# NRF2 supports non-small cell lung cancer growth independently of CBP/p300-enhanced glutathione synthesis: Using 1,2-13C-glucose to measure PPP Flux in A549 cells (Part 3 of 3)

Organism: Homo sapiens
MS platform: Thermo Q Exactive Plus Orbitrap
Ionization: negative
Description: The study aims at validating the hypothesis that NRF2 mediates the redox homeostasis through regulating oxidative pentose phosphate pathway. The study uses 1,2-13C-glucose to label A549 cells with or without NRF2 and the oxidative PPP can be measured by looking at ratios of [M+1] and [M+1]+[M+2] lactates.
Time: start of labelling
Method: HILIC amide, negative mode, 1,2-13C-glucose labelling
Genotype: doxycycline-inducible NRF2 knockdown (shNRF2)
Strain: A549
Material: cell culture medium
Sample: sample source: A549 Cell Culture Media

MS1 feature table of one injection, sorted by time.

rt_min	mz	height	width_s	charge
2.16	128.891	7.6e5	6	-
2.16	241.030	1.6e5	6	-
2.16	156.042	2.4e5	2	-
2.16	280.938	1.6e5	3	-
2.16	61.019	1.5e5	3	-
2.16	302.064	9.0e4	3	-
2.16	206.822	8.4e4	3	-
2.16	265.148	8.0e4	6	-
2.16	132.899	1.1e6	5	-
2.16	103.972	7.7e5	2	-
2.16	171.831	7.2e5	15	-
2.16	160.935	6.2e5	2	-
2.16	198.954	5.5e5	9	-
2.16	174.963	5.1e5	2	1
2.16	252.941	4.9e5	9	-
2.16	371.105	4.3e5	2	1
2.16	321.023	2.7e5	3	-
2.16	105.969	2.6e5	2	-
2.16	238.913	2.3e5	2	-
2.16	85.998	2.3e5	29	-
2.16	254.938	2.0e5	9	-
2.16	134.899	1.6e5	3	-
2.16	166.983	1.5e5	3	-
2.16	134.944	1.5e5	2	-
2.16	197.957	1.4e5	9	-
2.16	159.844	1.3e5	2	-
2.16	166.834	1.2e5	4	-
2.16	262.784	1.2e5	2	-
2.16	95.979	9.7e4	5	-
2.16	173.885	9.3e4	3	-
2.16	121.051	9.1e4	5	-
2.16	273.038	9.0e4	3	-
2.16	328.062	8.4e4	3	-
2.16	102.971	8.0e4	2	-
2.16	325.311	7.7e4	33	-
2.17	130.991	1.5e6	1	-
2.17	135.970	1.2e6	12	-
2.17	275.036	4.9e5	3	-
2.17	398.104	3.5e5	2	1
2.17	162.842	3.4e5	2	-
2.17	159.905	3.2e5	2	-
2.17	342.078	2.5e5	2	-
2.17	222.968	2.4e5	10	-
2.17	112.014	2.4e5	11	-
2.17	161.841	1.7e5	3	-
2.17	116.933	1.5e5	2	-
2.17	134.843	1.3e5	2	-
2.17	137.986	1.3e5	3	-
2.17	253.942	1.2e5	10	-
2.17	134.888	1.2e5	4	-
2.17	284.775	1.2e5	2	-
2.17	323.020	1.1e5	3	-
2.17	158.039	1.1e5	2	-
2.17	314.083	1.0e5	3	-
2.17	159.029	9.9e4	4	-
2.17	469.141	9.6e4	3	-
2.17	309.101	9.3e4	5	-
2.17	268.801	8.8e4	4	-
2.17	279.961	8.5e4	1	-
2.17	357.078	8.4e4	3	-
2.17	270.798	8.4e4	2	-
2.17	247.041	8.3e4	2	-
2.17	227.092	8.1e4	5	-
2.17	266.804	8.0e4	3	-
2.17	208.072	7.8e4	5	-
2.17	329.065	7.4e4	4	-
2.17	173.003	8.9e5	12	-
2.17	310.036	8.8e5	2	1
2.17	119.946	7.4e5	8	-
2.17	190.036	6.9e5	3	-
2.17	192.033	4.5e5	4	-
2.17	175.000	3.5e5	12	-
2.17	249.096	3.1e5	2	-
2.17	181.061	3.0e5	2	-
2.17	271.041	2.6e5	3	-
2.17	258.046	2.3e5	2	-
2.17	186.924	2.1e5	2	-
2.17	278.975	2.1e5	7	-
2.17	277.033	1.7e5	3	-
2.17	245.034	1.3e5	3	-
2.17	187.060	1.3e5	5	-
2.17	176.038	1.1e5	3	-
2.17	219.054	1.0e5	3	-
2.17	199.000	1.0e5	2	-
2.17	157.050	9.1e4	12	-
2.17	255.087	8.5e4	2	-
2.17	315.068	8.5e4	3	-
2.17	266.046	8.3e4	2	-
2.17	127.947	8.1e4	6	-
2.17	277.007	8.0e4	3	-
2.17	393.216	7.9e4	2	-
2.17	127.025	7.5e4	2	-
2.18	187.046	2.3e5	2	-
2.18	122.975	2.3e5	3	-
2.18	121.943	2.3e5	7	-
2.18	217.011	2.2e5	7	-
2.18	243.027	2.2e5	7	-
2.18	192.911	2.2e5	3	-
2.18	357.240	2.1e5	2	-
2.18	293.176	2.1e5	3	-
